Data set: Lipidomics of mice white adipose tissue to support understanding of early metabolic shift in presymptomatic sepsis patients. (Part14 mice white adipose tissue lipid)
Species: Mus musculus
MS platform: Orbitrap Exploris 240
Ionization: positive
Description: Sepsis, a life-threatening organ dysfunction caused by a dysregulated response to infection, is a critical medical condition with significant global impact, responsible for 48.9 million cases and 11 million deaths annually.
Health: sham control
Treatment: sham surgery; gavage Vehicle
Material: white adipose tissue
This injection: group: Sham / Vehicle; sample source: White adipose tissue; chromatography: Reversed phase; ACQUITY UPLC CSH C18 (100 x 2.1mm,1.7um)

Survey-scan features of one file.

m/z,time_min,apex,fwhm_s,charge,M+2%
467.446,9.54,2.2e6,9,1,-
427.284,9.54,1.6e6,9,1,-
850.555,9.54,9.1e5,8,-,-
982.310,9.54,7.5e5,7,-,-
927.248,9.56,2.4e6,10,-,-
614.179,9.56,9.9e5,7,-,-
505.402,9.56,8.0e5,5,-,-
633.449,9.57,4.6e6,8,1,-
649.423,9.57,4.4e6,6,1,12
578.512,9.57,2.2e6,7,1,-
1000.270,9.57,8.2e5,7,1,100
670.542,9.57,8.2e5,7,1,-
983.311,9.57,7.8e5,5,1,-
930.249,9.57,7.3e5,5,-,-
656.526,9.58,2.4e6,7,1,-
512.504,9.58,1.4e6,8,-,-
680.545,9.58,1.3e6,9,1,-
526.520,9.58,8.6e5,8,-,-
736.609,9.61,7.5e5,7,1,-
768.554,9.63,3.6e6,11,1,-
611.608,9.63,2.7e6,8,1,9
610.504,9.63,1.1e6,11,-,-
631.514,9.64,7.2e5,10,-,-
726.543,9.65,2.3e6,12,1,12
576.474,9.65,1.1e6,8,1,71
790.560,9.67,4.5e6,12,1,-
683.487,9.67,7.6e5,9,1,-
732.588,9.67,7.5e5,17,1,-
692.546,9.67,7.4e5,8,-,-
678.531,9.69,2.1e6,10,1,-
770.606,9.69,8.8e5,12,1,-
808.583,9.70,5.2e6,13,1,-
824.556,9.70,1.2e6,13,-,-
498.451,9.70,8.1e5,9,1,-
832.582,9.71,4.5e6,10,1,17
848.556,9.71,1.0e6,9,1,-
1104.171,9.72,1.4e6,10,1,105
688.526,9.72,1.0e6,12,1,-
810.700,9.72,9.3e5,9,-,-
682.634,9.73,7.5e5,9,1,-
925.272,9.74,1.7e6,14,-,-
927.270,9.74,9.1e5,12,1,26
475.451,9.75,1.0e6,9,1,-
678.567,9.79,1.0e6,13,-,-
573.489,9.79,8.1e5,10,1,-
566.478,9.80,6.7e6,9,1,9
571.434,9.81,2.9e6,9,1,10
587.407,9.81,2.4e6,9,1,-
890.282,9.81,1.4e6,9,1,70
590.514,9.81,8.0e5,12,1,-
803.602,9.81,7.5e5,7,1,-
836.617,9.82,6.4e6,12,1,17
922.218,9.82,4.7e6,8,1,75
951.250,9.82,2.2e6,9,1,43
594.509,9.82,1.1e6,9,1,-
739.547,9.82,9.9e5,13,-,-
950.249,9.83,2.2e6,9,-,-
616.494,9.83,1.9e6,13,1,12
915.117,9.83,1.0e6,9,1,77
936.233,9.84,1.9e6,8,1,71
604.494,9.84,7.6e5,20,1,-
637.424,9.84,7.4e5,11,1,-
621.449,9.85,8.8e5,11,1,-
700.528,9.90,2.0e6,11,1,-
582.510,9.90,1.9e6,10,1,-
580.530,9.90,1.5e6,9,1,-
467.446,9.90,1.2e6,17,1,-
653.619,9.90,1.0e6,9,1,13
547.434,9.90,9.9e5,12,-,-
587.465,9.91,9.9e5,9,1,-
662.536,9.93,7.6e5,9,1,-
636.520,9.95,1.5e6,13,1,-
746.629,9.95,9.2e5,14,1,-
695.523,9.95,8.5e5,12,1,-
690.567,9.96,1.6e6,13,1,-
750.544,10.02,1.7e6,11,1,-
662.572,10.03,8.4e5,11,-,-
611.465,10.04,1.1e6,11,-,-
552.535,10.06,1.3e6,11,1,12
479.446,10.06,1.3e6,10,1,-
496.472,10.06,9.1e5,9,1,-
697.535,10.07,9.1e5,10,1,-
748.585,10.09,1.8e6,15,1,-
794.606,10.11,2.7e6,10,1,-
726.543,10.11,1.6e6,24,1,13
475.451,10.11,1.0e6,10,1,-
1043.299,10.11,7.8e5,9,-,-
720.610,10.12,8.7e5,13,1,-
692.583,10.13,2.2e6,13,1,-
808.583,10.13,2.0e6,10,1,-
1040.299,10.13,1.2e6,9,1,96
515.444,10.13,1.1e6,11,1,-
533.418,10.13,8.3e5,10,1,-
688.528,10.14,2.3e6,10,1,-
493.462,10.14,1.6e6,15,1,-
630.509,10.14,1.6e6,18,1,-
748.645,10.14,1.2e6,12,-,-
1026.283,10.14,9.3e5,9,1,79
1005.167,10.15,7.4e5,10,1,79
598.453,10.16,7.6e5,19,-,-
